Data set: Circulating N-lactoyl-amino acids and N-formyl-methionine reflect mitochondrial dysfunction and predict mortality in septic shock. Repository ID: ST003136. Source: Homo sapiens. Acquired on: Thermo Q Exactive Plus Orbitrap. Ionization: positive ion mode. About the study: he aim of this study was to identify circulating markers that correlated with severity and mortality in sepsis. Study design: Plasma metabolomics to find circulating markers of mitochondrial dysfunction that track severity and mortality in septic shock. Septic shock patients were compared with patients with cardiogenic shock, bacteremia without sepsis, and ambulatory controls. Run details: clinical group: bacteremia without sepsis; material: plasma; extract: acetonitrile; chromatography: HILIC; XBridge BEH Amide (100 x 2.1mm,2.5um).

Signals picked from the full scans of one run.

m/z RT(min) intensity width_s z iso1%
144.066 13.26 7.6e4 158 - -
203.053 13.26 7.6e4 107 - -
288.196 13.26 4.8e4 123 - -
276.921 13.28 5.7e4 194 - -
209.073 13.28 4.4e4 92 - -
88.039 13.35 4.2e4 116 - -
347.017 13.39 1.4e5 163 - -
210.061 13.39 5.3e4 77 - -
122.081 13.41 1.1e6 9 - -
214.090 13.41 2.7e5 112 - -
108.044 13.41 5.8e4 165 - -
132.075 13.41 5.5e4 128 - -
262.077 13.46 5.7e4 63 - -
198.944 13.48 1.9e5 111 - -
176.962 13.48 1.7e5 114 - -
186.107 13.48 4.6e4 107 - -
215.016 13.50 2.5e5 163 - -
145.050 13.50 4.1e4 94 - -
230.990 13.50 3.4e4 40 - -
188.092 13.52 4.6e4 383 - -
122.081 13.59 1.1e6 11 - -
106.068 13.59 6.8e4 184 - -
453.237 13.59 3.3e4 61 - -
124.039 13.61 7.1e4 272 - -
100.051 13.61 5.1e4 158 - -
254.939 13.61 3.3e4 61 - -
126.055 13.76 1.2e5 191 - -
290.906 13.76 6.6e4 74 - -
118.050 13.76 6.3e4 120 - -
103.050 13.76 4.3e4 187 - -
180.087 13.79 1.0e5 159 - -
104.107 13.79 3.5e4 67 - -
85.028 13.83 4.0e4 106 - -
274.932 13.98 1.2e5 73 - -
76.039 13.98 3.7e4 160 - -
177.981 13.98 3.3e4 88 - -
208.991 14.01 9.8e5 74 1 2
161.024 14.01 3.3e5 67 1 4
254.975 14.01 2.9e5 84 - -
119.086 14.01 1.9e5 149 - -
224.965 14.01 1.1e5 73 - -
88.058 14.01 1.0e5 111 - -
168.998 14.01 9.5e4 61 - -
96.995 14.01 5.1e4 67 - -
136.076 14.01 4.5e4 200 - -
122.060 14.01 4.3e4 129 - -
81.070 14.01 3.7e4 124 - -
154.061 14.01 3.6e4 20 - -
84.044 14.03 3.7e5 174 - -
240.000 14.03 9.7e4 87 - -
209.990 14.03 9.5e4 75 1 15
101.060 14.03 4.3e4 122 - -
218.936 14.03 3.9e4 313 - -
113.060 14.03 3.9e4 88 - -
143.070 14.07 3.4e4 84 - -
174.973 14.09 7.6e4 70 - -
240.998 14.09 7.3e4 101 - -
316.979 14.09 5.4e4 93 - -
256.973 14.09 3.8e4 70 - -
318.939 14.12 1.9e5 67 1 18
313.983 14.12 1.5e5 37 1 16
382.200 14.12 1.3e5 71 1 15
340.248 14.12 7.2e4 8 - -
501.199 14.12 5.6e4 129 1 25
311.163 14.12 5.2e4 94 - -
317.172 14.12 5.1e4 9 - -
317.942 14.12 4.6e4 40 - -
312.147 14.12 4.4e4 87 - -
312.987 14.12 4.3e4 39 - -
286.968 14.12 3.9e4 82 - -
333.146 14.12 3.6e4 9 - -
528.199 14.12 3.3e4 101 - -
191.073 14.14 2.6e5 57 1 10
295.190 14.14 1.5e5 7 - -
199.009 14.14 1.1e5 68 - -
259.061 14.14 8.9e4 68 - -
409.200 14.14 8.1e4 46 1 19
247.040 14.14 5.4e4 41 - -
154.061 14.14 3.6e4 57 - -
99.044 14.14 3.5e4 119 - -
231.066 14.16 3.1e5 38 1 7
189.058 14.16 2.5e5 43 1 7
167.037 14.16 6.5e4 43 - -
229.050 14.18 4.0e5 28 1 6
194.118 14.18 3.6e5 17 1 10
165.022 14.18 1.1e5 21 - -
245.024 14.18 5.4e4 70 - -
157.975 14.20 1.2e5 84 - -
134.118 14.20 8.1e4 40 - -
299.258 14.20 6.1e4 5 - -
173.985 14.20 5.7e4 8 - -
159.970 14.20 4.4e4 82 - -
140.002 14.20 3.9e4 9 - -
199.001 14.22 2.2e5 17 - -
155.974 14.22 1.5e5 8 - -
197.001 14.22 9.6e4 8 - -
175.985 14.22 7.7e4 91 - -
185.081 14.22 7.4e4 14 - -
172.133 14.25 1.5e5 9 - -
217.107 14.25 9.7e4 13 - -
